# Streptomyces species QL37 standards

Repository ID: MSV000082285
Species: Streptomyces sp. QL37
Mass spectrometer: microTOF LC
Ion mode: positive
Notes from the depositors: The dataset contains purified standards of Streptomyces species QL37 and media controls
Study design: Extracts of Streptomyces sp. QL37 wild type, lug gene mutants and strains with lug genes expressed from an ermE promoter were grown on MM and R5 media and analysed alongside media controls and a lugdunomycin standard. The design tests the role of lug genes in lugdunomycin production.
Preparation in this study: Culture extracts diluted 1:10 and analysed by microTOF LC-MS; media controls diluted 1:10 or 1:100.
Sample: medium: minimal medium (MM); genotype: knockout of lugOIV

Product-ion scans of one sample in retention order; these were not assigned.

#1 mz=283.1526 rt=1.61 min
100.0721 9.3, 117.0667 9.8, 119.0500 6.0, 155.0038 5.8, 161.0820 5.6, 190.0688 4.9, 281.1402 11.1, 283.1515 100.0

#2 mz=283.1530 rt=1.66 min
116.0654 3.6, 130.9949 4.3, 150.0535 3.4, 151.1250 4.0, 155.0113 4.6, 173.0116 3.7, 175.0125 3.4, 191.0145 4.9, 207.1096 3.4, 246.1333 2.8, 265.1429 3.4, 281.1398 13.9, 283.1534 100.0

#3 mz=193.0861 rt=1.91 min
91.0502 100.0, 92.0567 8.9, 107.0440 5.5, 110.0723 3.2, 120.0824 5.8, 123.0352 5.6, 138.0654 18.0, 149.0243 4.1, 150.1155 4.1

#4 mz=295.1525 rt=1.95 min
105.0638 3.9, 107.0465 2.6, 112.9911 3.1, 125.0179 2.5, 129.0642 3.4, 130.0660 2.5, 131.0047 2.9, 136.0733 4.8, 137.0184 2.4, 142.9996 3.6, 143.0557 5.2, 144.0513 4.5, 145.0656 2.7, 147.0829 2.9, 152.0586 3.7, 159.0775 3.6, 162.0631 2.7, 178.0820 3.9, 188.9774 2.5, 249.0509 3.6, 250.1087 2.6, 258.1828 2.5, 261.1465 4.0, 276.1434 3.2, 277.1783 2.4, 293.1592 5.4, 295.1530 100.0

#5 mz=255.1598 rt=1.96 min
91.0507 100.0, 93.0681 41.2, 95.0830 53.3, 97.0585 12.9, 103.0538 8.5, 105.0665 47.4, 107.0814 43.5, 109.0749 10.2, 111.0792 20.8, 117.0695 6.8, 118.0679 7.2, 119.0836 54.4, 121.0945 27.4, 123.1097 37.8, 128.0679 7.2, 129.0748 9.1, 131.0820 18.0, 133.0982 24.0, 135.0987 6.4, 142.0791 7.9, 143.0841 7.8, 145.1064 11.5, 147.1160 18.3, 149.1293 13.0, 150.0845 7.0, 155.0061 7.4, 156.0939 6.8, 157.1085 12.5, 159.1190 17.6, 160.1091 7.9, 175.1194 10.8, 177.1273 10.4, 183.1359 7.6, 191.0259 7.0, 201.1419 14.2, 221.1507 7.8

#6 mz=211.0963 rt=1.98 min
91.0503 100.0, 92.0546 17.7, 98.0637 12.6, 113.0610 5.6, 118.0549 10.7, 121.0283 7.3, 138.1286 10.9, 141.0482 9.2, 144.0433 8.5, 148.0715 5.3, 154.0712 11.7, 193.0737 8.3

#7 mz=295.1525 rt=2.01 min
91.0512 4.9, 103.0413 2.5, 107.0845 8.3, 108.0570 2.8, 111.0480 3.7, 112.9897 5.7, 118.0713 4.2, 119.0723 4.7, 120.0873 5.8, 121.0758 3.8, 123.1216 3.9, 124.1208 3.6, 125.0201 2.4, 132.0764 4.7, 133.0980 3.5, 136.0749 7.0, 143.0097 4.2, 144.0373 2.4, 145.0636 2.7, 149.0087 3.9, 153.0679 2.7, 154.9984 4.1, 163.1079 2.7, 173.0037 6.1, 183.0964 4.5, 190.0042 4.7, 191.0225 5.2, 221.1499 3.0, 243.0595 3.6, 262.1358 3.8, 267.1062 3.7, 295.1509 100.0

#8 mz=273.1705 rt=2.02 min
91.0510 100.0, 93.0655 19.0, 95.0812 58.8, 96.0830 12.6, 97.0629 16.6, 99.0400 7.9, 103.0563 7.0, 105.0667 98.2, 107.0793 38.1, 109.0762 14.4, 111.0773 17.4, 117.0674 21.9, 119.0818 92.9, 120.0837 12.1, 121.0987 35.6, 123.0499 14.7, 123.1140 85.9, 125.0922 7.5, 129.0658 14.9, 131.0843 17.2, 133.0972 39.2, 136.0739 15.2, 143.0864 12.6, 145.0999 12.9, 147.1071 12.6, 149.1336 14.9, 156.0896 7.3, 157.0899 14.2, 159.1149 48.7, 175.1445 12.9, 177.1334 13.1, 185.1248 9.6, 201.1590 8.8, 203.1374 12.1, 221.1556 9.6, 239.1703 9.6

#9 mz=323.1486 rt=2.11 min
104.0592 5.6, 105.0646 6.6, 109.0889 3.9, 121.0755 4.5, 143.0708 5.7, 161.0682 4.2, 167.0811 6.5, 187.0869 5.4, 207.0965 13.3, 215.0852 8.0, 246.1262 4.0, 262.0947 7.7, 270.0753 4.5, 274.0606 4.5, 286.1007 8.3, 288.0971 4.3, 298.1333 4.0, 303.1102 18.9, 304.1066 7.0, 307.1619 6.6, 323.1481 100.0

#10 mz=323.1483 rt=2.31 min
91.0406 2.1, 133.1019 2.3, 135.0819 2.2, 144.0636 3.1, 153.0177 1.5, 173.0746 2.2, 174.0970 1.4, 177.0508 1.4, 181.0799 2.3, 196.0469 2.4, 203.0239 2.0, 206.1079 1.7, 215.0780 1.7, 221.1248 1.8, 225.1168 1.4, 231.0827 2.8, 243.0988 1.9, 247.0506 1.7, 248.1094 2.2, 251.0473 1.5, 264.0916 1.4, 274.0421 2.6, 279.1125 2.1, 281.0978 1.9, 295.1158 1.6, 301.1287 1.4, 304.1665 1.7, 305.1318 4.6, 307.1511 2.2, 309.0952 2.2, 321.1577 2.9, 323.1480 100.0

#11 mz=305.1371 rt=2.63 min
96.0804 32.6, 105.0726 52.6, 109.0998 100.0, 121.0959 30.5, 130.0670 26.3, 132.0510 26.3, 133.0987 26.3, 142.0891 38.9, 145.0958 29.5, 167.0556 30.5, 186.0858 40.0, 219.0855 40.0, 222.0422 35.8, 225.0805 26.3, 231.0699 26.3, 236.0459 41.0, 269.1660 41.0, 277.1395 37.9, 287.0935 31.6, 288.0877 33.7, 289.1552 28.4, 290.1073 43.2, 299.1367 30.5

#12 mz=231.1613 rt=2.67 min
91.0500 66.3, 93.0678 68.9, 95.0810 62.8, 96.0800 12.1, 97.0598 27.4, 98.0732 6.8, 99.0389 5.5, 103.0502 8.6, 104.0579 10.0, 105.0670 37.2, 107.0818 100.0, 108.0868 11.9, 109.0724 25.1, 111.0839 10.2, 117.0658 9.2, 118.0731 8.6, 119.0810 9.6, 121.0959 33.3, 123.1092 18.6, 124.1213 5.1, 126.1031 10.6, 126.9778 8.6, 128.0556 6.3, 131.0845 8.6, 133.0990 36.4, 135.1121 14.1, 139.1120 9.8, 149.1313 8.4, 151.1117 36.2

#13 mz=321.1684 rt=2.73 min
117.0672 14.9, 131.0754 17.2, 142.0556 11.6, 143.0742 13.9, 144.0528 23.7, 153.0589 25.1, 163.0938 15.3, 171.0939 11.6, 207.0261 15.3, 217.0512 13.5, 228.0630 19.1, 231.0825 19.5, 232.1039 43.2, 245.1004 18.1, 257.1154 18.1, 259.1056 12.6, 260.0862 13.9, 272.1263 19.5, 275.1130 24.6, 276.1174 18.1, 280.1075 13.5, 281.1263 12.1, 299.2109 11.6, 300.0546 12.6, 303.1096 18.6, 319.1567 100.0

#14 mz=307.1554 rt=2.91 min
105.0664 19.3, 106.0764 4.6, 117.0706 6.2, 179.0813 5.2, 188.0630 5.9, 251.1205 6.9, 255.1054 6.4, 259.0601 5.6, 273.1270 3.8, 287.1105 4.9, 293.0966 4.9, 304.1521 4.7, 305.2005 100.0, 307.1545 46.5

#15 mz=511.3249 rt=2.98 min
264.1507 5.4, 267.1599 100.0, 268.1620 13.5, 273.1553 20.9, 282.1627 11.8, 386.2357 15.8, 386.7361 6.2, 387.2365 2.6

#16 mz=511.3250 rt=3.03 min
209.0934 2.1, 264.1519 4.1, 265.1052 25.8, 266.1091 3.2, 267.1589 100.0, 268.1613 16.9, 269.1651 2.5, 273.1547 14.8, 282.1620 12.9, 386.2368 13.4, 386.7378 6.4, 387.2342 2.6

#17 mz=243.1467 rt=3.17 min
91.0497 7.0, 95.0821 8.3, 105.0699 7.9, 109.0655 4.6, 113.0577 98.9, 114.0588 8.6, 116.0254 5.5, 123.0418 5.9, 135.0513 13.0, 137.0660 5.0, 185.1116 9.5, 187.0910 11.0, 199.0882 10.5, 213.1039 37.4, 214.1140 100.0, 215.1118 18.0, 228.1219 6.6, 243.1499 54.2

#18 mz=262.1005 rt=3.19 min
103.0548 5.4, 105.0467 5.8, 110.9746 28.1, 113.0577 100.0, 114.0589 8.8, 123.0757 5.0, 128.9834 13.4, 133.0967 8.0, 146.0210 8.4, 146.9906 20.2, 151.0465 8.8, 160.0758 7.6, 164.0678 9.2, 165.0070 12.4, 175.0207 7.4, 193.0728 5.0, 224.0258 5.0, 231.0750 8.2, 239.0400 5.0, 262.0998 8.8

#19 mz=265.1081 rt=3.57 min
121.1002 11.0, 147.0393 13.0, 153.0548 9.9, 207.0918 8.6, 209.0484 9.9, 219.1742 19.5, 235.1317 41.1, 236.1398 16.8, 250.1563 100.0, 251.1579 19.2

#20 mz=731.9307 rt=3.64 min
142.0836 3.0, 157.1329 7.1, 227.1418 31.6, 228.1447 4.5, 240.1024 2.8, 257.1268 100.0, 258.1313 15.6, 284.2035 6.7, 298.2150 32.1, 299.2195 6.8, 312.2017 4.3, 326.2108 59.3, 327.2169 12.5, 383.2687 6.1, 384.2670 2.6, 411.2685 4.5, 418.2106 4.3, 423.2356 2.9, 425.2779 55.5, 426.2793 12.5, 482.3381 5.5, 485.2870 3.8, 510.3360 3.4, 513.2842 3.3, 524.3473 17.0, 525.3503 8.0, 556.3220 7.1, 557.3286 2.7, 570.3069 3.6, 584.3245 8.5, 585.3276 2.7, 623.4161 8.6, 624.4160 4.3, 655.3962 4.1, 656.3910 3.4, 683.3943 4.1

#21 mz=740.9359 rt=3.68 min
157.1312 10.0, 199.1475 8.9, 200.0660 17.0, 227.1422 57.3, 228.1388 12.2, 241.1461 16.9, 255.1117 60.6, 256.1136 10.2, 257.1258 81.7, 258.1336 12.3, 274.1572 8.1, 284.2017 12.0, 285.2503 13.9, 298.2144 56.9, 299.2241 10.5, 312.2164 11.5, 313.2327 6.6, 326.2111 100.0, 327.2146 18.6, 331.1688 6.6, 340.2260 28.3, 341.2267 10.1, 425.2796 87.4, 426.2800 34.7, 427.2653 12.9, 439.2930 22.9, 482.3322 8.4, 496.3504 10.9, 524.3445 23.8, 525.3506 6.3, 538.3549 7.0, 556.3226 9.6, 584.3161 9.8, 587.2966 10.4, 588.3216 7.3, 637.4269 9.0

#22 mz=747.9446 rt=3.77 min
114.0894 2.1, 157.1335 3.8, 185.1281 2.3, 227.1408 28.2, 228.1413 3.7, 257.1263 100.0, 258.1299 11.6, 284.1975 4.6, 298.2141 29.1, 299.2177 5.7, 312.2256 2.2, 326.2100 58.6, 327.2115 11.8, 340.2213 2.7, 383.2661 4.5, 418.2072 7.4, 425.2778 47.3, 426.2785 11.9, 427.2797 2.2, 475.2272 2.4, 496.3492 4.6, 524.3464 16.4, 525.3469 6.8, 584.3242 2.3, 587.2961 8.9, 588.3006 3.5, 602.3275 2.5, 637.4307 9.6, 638.4323 3.4, 708.4665 2.3, 715.4123 2.7

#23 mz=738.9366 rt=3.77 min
114.0873 3.7, 157.1316 5.6, 171.1529 4.9, 227.1410 24.9, 228.1428 3.7, 241.1569 16.7, 257.1262 100.0, 258.1284 13.5, 284.1983 5.2, 298.2139 30.2, 299.2182 6.4, 312.2292 15.8, 313.2339 4.7, 326.2080 51.7, 327.2126 12.5, 340.2254 28.7, 341.2242 6.1, 383.2697 3.6, 397.2833 4.0, 425.2777 42.5, 426.2827 15.3, 439.2916 24.4, 440.2856 8.0, 485.2942 3.7, 496.3462 4.1, 513.2872 4.1, 524.3453 11.1, 525.3486 5.3, 538.3574 5.9, 539.3571 4.4, 556.3252 6.6, 584.3161 7.8, 585.3219 5.0, 637.4324 10.2, 638.4340 4.9, 683.3953 5.4

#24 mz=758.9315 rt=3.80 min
114.0898 23.2, 171.1483 13.9, 199.1494 11.1, 227.1401 39.7, 241.1543 36.7, 242.1559 13.9, 257.1282 100.0, 258.1318 13.7, 298.2118 37.5, 312.2286 35.1, 326.2106 33.5, 327.2101 11.0, 340.2238 76.7, 341.2283 17.0, 397.2808 11.0, 425.2736 40.8, 426.2711 11.4, 439.2936 60.8, 440.3031 15.0, 496.3605 9.4, 524.3460 14.6, 538.3628 14.8, 539.3577 9.9, 630.8389 10.7, 631.3318 11.8, 637.4232 10.4, 685.3785 16.6, 688.3902 36.2, 688.8935 48.2, 689.3888 11.9, 754.4173 11.6, 754.9074 16.4, 755.4167 35.8, 755.9146 13.0, 756.9015 19.9, 757.4036 13.3

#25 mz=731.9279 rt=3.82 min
114.0906 7.2, 157.1320 9.1, 185.1260 5.5, 199.1458 7.2, 227.1406 66.2, 228.1408 6.8, 241.1522 4.7, 253.1452 4.5, 257.1263 33.9, 258.1344 5.0, 274.1513 3.7, 284.1957 11.2, 298.2148 48.4, 299.2179 10.1, 326.2093 100.0, 327.2116 18.5, 340.2226 4.7, 355.2646 5.3, 359.2193 5.7, 383.2682 6.2, 395.2376 4.0, 397.2875 4.0, 425.2768 73.1, 426.2758 21.8, 482.3316 11.5, 524.3464 24.6, 525.3471 7.9, 553.3675 3.6, 587.2927 10.7, 588.2993 5.1, 623.4114 7.6, 661.3889 17.3, 661.8945 11.5, 662.3846 8.3, 670.3292 5.9, 683.3956 3.5

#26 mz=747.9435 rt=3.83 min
114.0882 3.3, 157.1278 5.9, 171.1502 4.1, 185.1352 3.6, 199.1454 3.3, 227.1402 26.7, 228.1423 6.8, 241.1563 11.6, 257.1248 100.0, 258.1272 9.6, 259.1351 4.1, 284.1965 6.2, 298.2120 25.0, 299.2213 7.2, 312.2292 10.0, 313.2334 4.1, 326.2089 42.4, 327.2111 6.8, 340.2246 19.9, 418.2098 6.0, 425.2753 27.2, 426.2805 4.6, 439.2892 16.8, 440.2964 4.7, 485.2833 3.1, 496.3496 5.4, 524.3361 9.0, 525.3412 3.4, 538.3593 5.0, 539.3713 3.4, 570.3379 3.0, 598.3348 4.8, 637.4297 7.0, 651.4443 2.9, 745.9238 4.3, 746.4155 3.5

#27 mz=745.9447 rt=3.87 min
171.1495 3.0, 199.1470 3.3, 241.1561 26.9, 242.1591 3.6, 257.1264 100.0, 258.1289 11.5, 298.2135 4.4, 312.2295 23.2, 313.2333 4.4, 340.2251 57.6, 341.2271 10.7, 397.2845 4.5, 418.2086 3.4, 439.2932 41.6, 440.2931 10.4, 510.3634 4.0, 513.2818 3.1, 538.3596 14.2, 539.3626 4.6, 556.3228 4.1, 581.4040 2.0, 584.3197 6.4, 585.3232 2.3, 651.4462 8.2, 652.4504 2.6, 697.4039 2.7, 722.4794 2.1

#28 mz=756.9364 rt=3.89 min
114.0887 6.4, 171.1493 12.2, 199.1396 11.6, 227.1431 15.6, 241.1578 54.4, 242.1582 15.3, 244.1697 6.3, 257.1261 100.0, 258.1302 17.3, 298.2118 21.2, 299.2497 8.0, 312.2253 37.2, 313.2379 8.1, 326.2076 12.9, 340.2235 93.4, 341.2286 17.6, 355.2654 5.8, 384.2273 6.0, 397.2867 5.4, 418.1972 7.1, 439.2908 50.5, 440.2921 18.9, 538.3613 18.1, 539.3723 6.0, 587.2984 7.1, 588.2964 5.4, 651.4575 8.9, 685.3852 11.3, 685.8873 8.8, 686.3921 24.7, 686.8900 16.2, 687.3922 15.7, 687.8929 11.7, 726.9276 5.4, 753.4095 8.3, 754.4166 13.1

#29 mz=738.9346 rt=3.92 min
114.0894 5.2, 142.0869 3.1, 157.1338 13.4, 185.1323 4.9, 199.1424 3.5, 227.1402 73.4, 228.1447 8.2, 257.1252 38.0, 258.1266 6.3, 274.1577 3.0, 284.1994 10.4, 298.2144 52.1, 299.2171 11.8, 326.2104 100.0, 327.2129 20.8, 328.2155 2.5, 355.2669 3.5, 373.1874 3.7, 383.2672 9.7, 397.2811 2.6, 418.2099 2.7, 425.2769 68.8, 426.2789 18.6, 496.3466 5.4, 524.3449 18.7, 525.3486 6.7, 556.3245 3.2, 567.3878 2.5, 568.3904 2.2, 584.3239 3.4, 587.2947 6.7, 637.4329 6.5, 668.3938 12.7, 668.8997 14.5, 669.4044 5.6, 697.4024 2.3

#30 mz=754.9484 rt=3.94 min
114.0909 5.0, 171.1423 3.7, 227.1402 16.9, 241.1568 30.5, 242.1575 6.2, 257.1258 100.0, 258.1294 13.6, 298.2130 12.0, 299.2163 5.0, 312.2275 25.9, 313.2347 6.2, 326.2083 15.6, 327.2133 5.1, 340.2238 68.3, 341.2263 12.6, 397.2856 4.8, 418.2089 8.2, 425.2759 14.5, 426.2733 5.8, 439.2921 47.3, 440.2919 15.0, 510.3608 4.8, 524.3459 3.8, 538.3583 18.3, 539.3559 5.2, 584.3179 4.0, 587.2966 8.7, 588.2999 4.2, 629.8497 6.2, 651.4424 12.8, 652.4507 4.6, 680.8934 3.9, 687.3751 4.0, 726.9114 6.0, 727.4079 4.0, 752.9193 3.6

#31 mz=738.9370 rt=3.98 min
114.0904 5.9, 157.1351 13.6, 171.1469 4.4, 227.1415 68.1, 228.1432 7.6, 241.1550 17.1, 242.1561 5.8, 257.1256 52.1, 274.1544 4.4, 284.1980 8.2, 298.2138 69.2, 299.2236 10.2, 312.2265 13.3, 313.2337 5.3, 326.2090 100.0, 327.2136 20.3, 328.2159 4.5, 340.2237 20.5, 383.2625 14.3, 425.2769 86.8, 426.2812 26.3, 427.2799 5.1, 439.2927 14.5, 440.2866 6.6, 496.3385 8.6, 497.3490 4.3, 524.3433 25.3, 525.3444 9.0, 538.3621 4.5, 567.3810 4.5, 587.2885 5.9, 637.4369 6.8, 668.3973 22.3, 668.8959 15.8, 669.3934 8.8, 736.8891 4.6

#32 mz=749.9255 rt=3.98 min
157.1278 17.2, 171.1443 28.8, 199.1474 15.9, 227.1404 52.1, 228.1408 16.1, 241.1549 86.0, 242.1648 14.4, 255.1105 30.8, 257.1240 46.2, 258.1246 18.3, 298.2165 75.3, 299.2306 16.1, 312.2252 56.3, 313.2343 14.6, 326.2078 91.8, 327.2096 34.2, 340.2237 100.0, 341.2275 18.1, 354.2523 14.6, 425.2777 75.3, 426.2813 23.4, 427.2769 17.8, 439.2893 38.5, 440.2851 28.4, 441.2989 14.4, 453.3140 15.7, 524.3398 34.6, 538.3549 19.6, 587.3054 16.1, 633.3284 18.1, 637.4384 15.5, 679.3816 85.4, 679.8956 70.3, 680.4005 21.1, 746.9155 17.2, 747.4222 17.2

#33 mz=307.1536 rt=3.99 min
91.0506 51.7, 92.0516 11.0, 177.0754 6.4, 212.2369 100.0, 213.2431 20.7, 216.1251 4.9, 237.1151 9.3, 263.0780 5.1, 297.1082 4.2, 304.3026 56.2, 305.3019 38.0, 307.1550 34.4

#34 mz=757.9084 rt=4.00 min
134.0983 4.9, 142.0874 4.6, 171.1441 5.8, 227.1428 9.2, 241.1554 17.6, 242.1546 11.5, 257.1255 38.0, 258.1298 7.1, 298.2150 9.9, 312.2286 12.6, 326.2125 9.3, 340.2281 32.0, 341.2216 4.7, 343.1234 4.7, 397.2770 6.6, 411.2784 5.8, 419.2259 5.6, 437.1817 7.2, 439.2997 23.1, 440.2798 7.3, 441.2848 6.6, 462.2575 22.6, 464.2842 4.8, 489.2431 5.6, 538.3574 6.9, 539.3522 5.3, 615.8435 8.2, 629.8215 5.1, 637.4372 5.1, 679.8898 6.0, 685.8879 6.1, 687.3812 9.4, 726.9134 6.3, 727.9466 6.0, 754.4434 7.1, 757.9100 100.0

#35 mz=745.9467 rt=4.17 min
114.0891 4.5, 171.1501 8.1, 199.1450 4.1, 241.1565 51.3, 242.1585 7.3, 257.1255 29.2, 258.1283 3.7, 298.2138 7.1, 312.2297 38.0, 313.2335 9.1, 340.2252 100.0, 341.2270 18.3, 342.2296 3.3, 373.1913 2.6, 397.2836 4.6, 418.2110 2.6, 439.2924 51.0, 440.2956 15.1, 510.3629 6.4, 511.3714 2.2, 538.3611 14.4, 539.3677 5.4, 581.4007 3.3, 584.3234 2.2, 587.2997 6.2, 651.4440 6.7, 652.4536 3.7, 670.3342 2.3, 675.4041 14.5, 675.9071 12.0, 676.4115 5.4

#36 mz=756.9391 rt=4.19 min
157.1325 6.8, 171.1493 16.1, 199.1463 6.7, 209.1540 5.9, 227.1368 13.8, 241.1558 49.5, 242.1606 7.1, 243.1372 15.8, 257.1277 12.7, 298.2082 16.7, 312.2275 39.9, 313.2362 21.6, 326.2101 14.6, 327.2211 5.8, 340.2270 100.0, 341.2314 12.5, 397.2891 11.4, 425.2724 10.8, 439.2928 56.5, 440.2960 17.4, 454.2888 6.8, 510.3651 9.9, 524.3527 5.8, 538.3626 14.6, 539.3578 7.5, 587.3122 11.8, 684.3874 6.1, 685.8837 6.4, 686.3932 40.6, 686.9013 35.5, 687.3956 13.9, 688.3899 7.9, 753.9346 12.4, 754.4388 13.5, 754.9288 11.1, 755.4328 6.2

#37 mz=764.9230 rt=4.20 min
114.0895 8.3, 227.1437 10.9, 241.1555 11.6, 242.1525 9.1, 257.1227 9.8, 282.2727 7.7, 298.2093 8.3, 312.2273 13.0, 313.2725 42.1, 314.2673 7.7, 326.2065 9.7, 340.2240 14.2, 429.2323 6.2, 433.2296 5.9, 436.2984 6.9, 437.1895 11.3, 439.2877 15.4, 440.2823 6.0, 454.2935 36.9, 455.2978 7.6, 468.7652 6.3, 477.2776 9.1, 637.3784 8.6, 637.8687 6.8, 687.4063 5.9, 692.8746 7.1, 695.3664 9.4, 701.9404 6.6, 710.8923 16.2, 756.4196 6.0, 757.9163 8.3, 760.9216 6.6, 761.4267 36.5, 761.9493 20.9, 762.4265 8.8, 764.9205 100.0

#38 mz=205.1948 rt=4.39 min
91.0473 15.5, 92.0533 5.7, 93.0648 41.5, 103.0518 8.5, 105.0654 74.3, 106.0674 4.9, 107.0810 22.8, 109.0992 8.1, 115.0519 6.0, 116.0585 4.7, 117.0633 12.3, 119.0842 28.3, 121.0693 48.9, 122.0701 18.3, 123.1143 4.7, 128.0579 15.1, 129.0569 6.6, 131.0500 33.0, 132.0588 12.6, 133.0999 47.4, 134.1010 8.9, 135.1208 5.7, 142.0891 9.2, 143.0849 9.2, 144.0554 4.7, 145.0633 31.9, 146.0715 100.0, 147.0725 22.6, 149.1301 8.5, 155.0571 7.0, 160.0796 10.4, 161.0945 62.6, 162.0968 5.1, 165.0698 5.7, 173.0867 10.4, 202.0721 5.1

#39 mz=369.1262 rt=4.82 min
91.0472 2.8, 152.0602 4.3, 153.0652 6.0, 165.0712 3.5, 166.0787 2.2, 167.0859 2.3, 215.0336 4.7, 228.0850 2.7, 229.1018 2.3, 233.0369 9.1, 251.0482 8.1, 256.1274 3.1, 261.0678 4.6, 309.1993 2.1, 327.0808 100.0, 328.0841 20.8, 329.0855 2.8, 367.3309 2.4, 369.1269 24.8

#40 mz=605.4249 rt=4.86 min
93.0771 5.4, 103.0525 6.5, 160.0704 12.4, 195.0900 4.1, 281.1719 6.3, 292.1447 3.7, 303.2421 18.2, 304.2469 7.5, 305.2518 6.5, 307.2032 7.8, 331.2053 4.0, 335.1815 3.8, 556.3267 5.6, 605.4255 100.0
